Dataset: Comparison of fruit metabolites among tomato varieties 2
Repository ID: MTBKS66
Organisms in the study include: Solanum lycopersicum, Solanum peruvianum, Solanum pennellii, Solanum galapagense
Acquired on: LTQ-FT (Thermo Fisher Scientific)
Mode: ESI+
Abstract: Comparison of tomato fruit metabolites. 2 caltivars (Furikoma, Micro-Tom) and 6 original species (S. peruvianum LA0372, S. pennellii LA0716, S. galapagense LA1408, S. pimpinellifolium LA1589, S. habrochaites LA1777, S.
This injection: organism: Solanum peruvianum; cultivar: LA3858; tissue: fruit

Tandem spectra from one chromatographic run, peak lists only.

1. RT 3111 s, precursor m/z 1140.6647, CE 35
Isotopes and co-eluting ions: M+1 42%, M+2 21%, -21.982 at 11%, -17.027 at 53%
1011.6172 ... 3, 1054.6859 ... 2, 1081.5762 ... 19, 1082.6155 ... 100, 1083.6660 ... 2
1112.4973 ... 3, 1121.8657 ... 9, 1122.6372 ... 35

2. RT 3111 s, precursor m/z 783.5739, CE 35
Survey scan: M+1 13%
444.3470 ... 13, 447.2670 ... 11, 448.5043 ... 11, 478.4544 ... 17, 499.5652 ... 11
502.3550 ... 21, 503.2272 ... 21, 505.4474 ... 11, 521.5074 ... 17, 531.0973 ... 18
553.3002 ... 100, 644.7670 ... 19, 671.5811 ... 15, 673.0417 ... 11, 700.4928 ... 10
701.3939 ... 27, 709.5803 ... 9, 724.3705 ... 17, 725.4257 ... 13, 750.9122 ... 17
763.4147 ... 9, 767.6080 ... 12

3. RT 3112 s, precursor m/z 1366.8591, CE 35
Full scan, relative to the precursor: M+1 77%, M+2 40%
622.3356 ... 100, 1314.3066 ... 69

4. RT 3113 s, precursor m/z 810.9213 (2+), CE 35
308.2889 ... 3, 665.8583 ... 9, 666.5836 ... 8, 680.0350 ... 47, 681.0265 ... 5
722.4048 ... 6, 723.0436 ... 8, 727.7234 ... 5, 736.5894 ... 100, 737.4536 ... 8
787.8192 ... 12, 788.5423 ... 9, 793.1364 ... 8, 793.9022 ... 4, 801.6201 ... 3
994.3972 ... 4, 1065.4761 ... 6, 1066.4719 ... 5, 1164.5718 ... 18, 1165.5613 ... 10
1221.4854 ... 8, 1222.5583 ... 3

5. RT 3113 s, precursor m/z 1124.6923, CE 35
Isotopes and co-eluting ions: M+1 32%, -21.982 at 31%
995.5681 ... 6, 1038.6047 ... 5, 1066.5234 ... 100, 1067.6169 ... 3, 1096.6497 ... 4
1106.5708 ... 24

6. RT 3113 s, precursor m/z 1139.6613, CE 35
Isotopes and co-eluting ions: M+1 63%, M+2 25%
1010.6333 ... 3, 1053.7170 ... 2, 1081.5288 ... 100, 1082.5466 ... 3, 1111.7664 ... 2
1121.6079 ... 38

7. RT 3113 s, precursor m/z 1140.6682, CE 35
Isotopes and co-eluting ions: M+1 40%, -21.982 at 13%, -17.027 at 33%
1011.5482 ... 4, 1054.5640 ... 3, 1081.5603 ... 53, 1082.5592 ... 100, 1083.5608 ... 2
1112.6229 ... 3, 1121.5771 ... 20, 1122.5664 ... 38

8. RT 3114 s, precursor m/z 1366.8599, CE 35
987.9258 ... 48, 1226.4653 ... 100, 1350.1489 ... 11

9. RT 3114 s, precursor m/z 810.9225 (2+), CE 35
308.2609 ... 2, 665.8649 ... 11, 679.8824 ... 36, 680.5282 ... 22, 722.3308 ... 6
723.1097 ... 6, 727.7336 ... 3, 728.3883 ... 2, 728.9913 ... 3, 736.5666 ... 100
737.4025 ... 13, 788.0522 ... 15, 788.9798 ... 4, 793.0958 ... 11, 994.5524 ... 4
1065.4536 ... 7, 1066.5510 ... 4, 1164.4606 ... 16, 1165.5171 ... 10, 1166.4994 ... 2
1221.5162 ... 7, 1222.5883 ... 5

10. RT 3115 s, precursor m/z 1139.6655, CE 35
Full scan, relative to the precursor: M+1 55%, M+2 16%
1010.5360 ... 5, 1053.5837 ... 2, 1081.5743 ... 100, 1082.6628 ... 3, 1111.6799 ... 3
1121.5574 ... 39

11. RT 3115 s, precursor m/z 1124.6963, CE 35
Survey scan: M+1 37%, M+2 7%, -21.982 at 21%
995.6211 ... 8, 1038.5918 ... 4, 1065.8491 ... 10, 1066.6160 ... 100, 1067.5129 ... 4
1096.6194 ... 3, 1106.6322 ... 27

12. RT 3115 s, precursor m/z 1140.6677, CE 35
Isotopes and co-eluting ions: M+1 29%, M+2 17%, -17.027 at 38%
1011.6357 ... 3, 1054.5718 ... 3, 1081.5956 ... 17, 1082.5803 ... 100, 1122.4877 ... 48

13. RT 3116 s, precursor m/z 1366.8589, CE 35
1294.0372 ... 100

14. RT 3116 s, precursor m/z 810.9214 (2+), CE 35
308.3105 ... 3, 439.2886 ... 2, 456.2839 ... 2, 538.3403 ... 2, 555.3454 ... 2
666.0493 ... 11, 680.0624 ... 49, 680.9797 ... 5, 722.6501 ... 15, 727.7369 ... 5
736.6686 ... 100, 788.1132 ... 18, 789.0610 ... 3, 793.1804 ... 10, 794.0011 ... 3
994.3674 ... 5, 1065.4395 ... 6, 1066.5126 ... 4, 1164.5261 ... 18, 1165.5278 ... 9
1221.5220 ... 6, 1222.5541 ... 4

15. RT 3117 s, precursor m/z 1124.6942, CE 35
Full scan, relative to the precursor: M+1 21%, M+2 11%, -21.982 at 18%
864.5793 ... 2, 994.8425 ... 2, 995.6389 ... 7, 1038.6311 ... 5, 1066.1025 ... 35
1066.7307 ... 100, 1067.7614 ... 4, 1096.6702 ... 4, 1106.5989 ... 31

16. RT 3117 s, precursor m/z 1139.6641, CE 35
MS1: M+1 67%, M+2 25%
1010.4755 ... 4, 1053.6239 ... 3, 1081.5483 ... 100, 1082.6771 ... 4, 1111.7544 ... 3
1121.6060 ... 39

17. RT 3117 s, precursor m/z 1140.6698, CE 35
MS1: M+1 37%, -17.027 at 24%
1010.4746 ... 2, 1011.5183 ... 3, 1054.7228 ... 3, 1081.5828 ... 44, 1082.5721 ... 100
1083.5891 ... 3, 1111.5198 ... 2, 1112.6497 ... 3, 1121.6643 ... 21, 1122.5839 ... 41

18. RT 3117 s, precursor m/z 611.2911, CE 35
195.0139 ... 10, 196.0942 ... 6, 197.1634 ... 4, 365.1896 ... 5, 366.3291 ... 8
367.2460 ... 8, 368.2766 ... 5, 369.1779 ... 6, 370.2509 ... 8, 397.2277 ... 28
398.2368 ... 58, 399.2375 ... 78, 436.3018 ... 6, 437.2289 ... 7, 438.2365 ... 12
448.2904 ... 16, 449.2260 ... 63, 450.2198 ... 100, 578.6287 ... 7, 579.2674 ... 31
593.3423 ... 4, 594.3216 ... 5

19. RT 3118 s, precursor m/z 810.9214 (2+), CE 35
538.2762 ... 4, 665.9048 ... 12, 666.5711 ... 10, 679.9009 ... 53, 680.5074 ... 35
722.6498 ... 22, 727.6283 ... 10, 728.3242 ... 4, 736.3860 ... 100, 736.9999 ... 76
780.2534 ... 4, 788.1160 ... 32, 793.1983 ... 12, 793.9384 ... 5, 994.4858 ... 5
1065.5022 ... 15, 1066.5203 ... 7, 1164.4878 ... 30, 1165.5148 ... 18, 1166.5872 ... 4
1221.5490 ... 14, 1222.5804 ... 10

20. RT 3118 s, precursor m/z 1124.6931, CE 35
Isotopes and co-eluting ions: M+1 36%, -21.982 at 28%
995.5630 ... 7, 1038.6040 ... 4, 1065.6746 ... 11, 1066.5718 ... 100, 1067.6812 ... 3
1096.6885 ... 3, 1106.5103 ... 27

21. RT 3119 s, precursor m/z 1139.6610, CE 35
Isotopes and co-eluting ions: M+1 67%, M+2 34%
1010.5217 ... 5, 1053.5657 ... 3, 1081.5977 ... 100, 1082.5989 ... 4, 1111.5194 ... 2
1121.5981 ... 40, 1122.6068 ... 2

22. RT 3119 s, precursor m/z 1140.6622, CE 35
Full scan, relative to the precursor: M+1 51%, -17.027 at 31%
1010.5687 ... 5, 1011.5588 ... 4, 1053.5979 ... 3, 1054.6349 ... 3, 1081.5801 ... 96
1082.5930 ... 100, 1111.5759 ... 3, 1112.5703 ... 3, 1121.5773 ... 34, 1122.5654 ... 38

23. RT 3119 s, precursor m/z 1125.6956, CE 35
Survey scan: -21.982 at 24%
995.5966 ... 4, 996.6095 ... 6, 1038.7737 ... 3, 1039.7056 ... 4, 1066.5720 ... 69
1067.5981 ... 100, 1097.7330 ... 4, 1106.5986 ... 15, 1107.6091 ... 27

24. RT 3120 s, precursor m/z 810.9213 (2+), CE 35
439.0946 ... 4, 666.0467 ... 21, 679.8098 ... 55, 680.4487 ... 48, 722.3689 ... 13
723.0956 ... 12, 727.5489 ... 9, 736.2943 ... 100, 737.0807 ... 88, 788.0483 ... 34
789.0125 ... 4, 792.8316 ... 9, 793.5680 ... 12, 801.7661 ... 5, 994.4445 ... 7
995.5146 ... 4, 1065.4584 ... 15, 1066.6268 ... 4, 1164.5173 ... 31, 1165.5469 ... 15
1221.5189 ... 11, 1222.5776 ... 5

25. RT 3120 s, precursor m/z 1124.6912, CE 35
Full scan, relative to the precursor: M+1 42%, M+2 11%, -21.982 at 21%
864.5631 ... 2, 994.7000 ... 2, 995.6079 ... 6, 1038.6239 ... 4, 1065.7339 ... 24
1066.5707 ... 100, 1067.6503 ... 3, 1096.6733 ... 3, 1105.7795 ... 4, 1106.6003 ... 26

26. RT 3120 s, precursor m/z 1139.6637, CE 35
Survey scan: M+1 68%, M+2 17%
1010.5702 ... 5, 1053.5977 ... 3, 1081.5713 ... 100, 1111.6499 ... 3, 1121.5779 ... 41

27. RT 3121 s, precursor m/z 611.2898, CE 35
195.0607 ... 12, 196.0872 ... 10, 197.1783 ... 4, 236.2013 ... 6, 237.1632 ... 5
366.2148 ... 7, 367.3286 ... 13, 368.2668 ... 5, 369.2825 ... 9, 370.1724 ... 8
397.1896 ... 36, 398.2206 ... 60, 399.2205 ... 80, 436.1006 ... 7, 437.1700 ... 11
438.1537 ... 14, 448.1389 ... 21, 449.2180 ... 60, 450.2344 ... 100, 578.5560 ... 5
579.3873 ... 41, 594.3063 ... 8

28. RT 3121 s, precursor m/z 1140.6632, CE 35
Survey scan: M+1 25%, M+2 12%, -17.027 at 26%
1010.4467 ... 3, 1011.5393 ... 3, 1054.6323 ... 3, 1081.5521 ... 61, 1082.5758 ... 100
1083.5068 ... 2, 1112.6930 ... 2, 1121.6228 ... 27, 1122.5621 ... 45

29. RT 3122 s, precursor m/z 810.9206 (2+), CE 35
308.3065 ... 3, 665.7913 ... 7, 666.5562 ... 6, 680.1215 ... 50, 722.4107 ... 7
723.1025 ... 6, 727.8057 ... 7, 736.6052 ... 100, 737.4806 ... 8, 787.8194 ... 10
788.5455 ... 9, 793.1080 ... 6, 794.0179 ... 3, 801.7089 ... 2, 994.4791 ... 4
1065.4634 ... 6, 1066.4535 ... 4, 1164.4819 ... 18, 1165.5334 ... 9, 1221.4478 ... 7
1222.5903 ... 5

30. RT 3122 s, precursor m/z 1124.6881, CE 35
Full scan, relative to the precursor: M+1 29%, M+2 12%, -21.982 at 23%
994.6746 ... 4, 995.5743 ... 6, 1038.6094 ... 4, 1065.7765 ... 43, 1066.6261 ... 100
1067.6761 ... 3, 1095.9111 ... 2, 1096.6838 ... 4, 1105.7732 ... 10, 1106.6274 ... 26
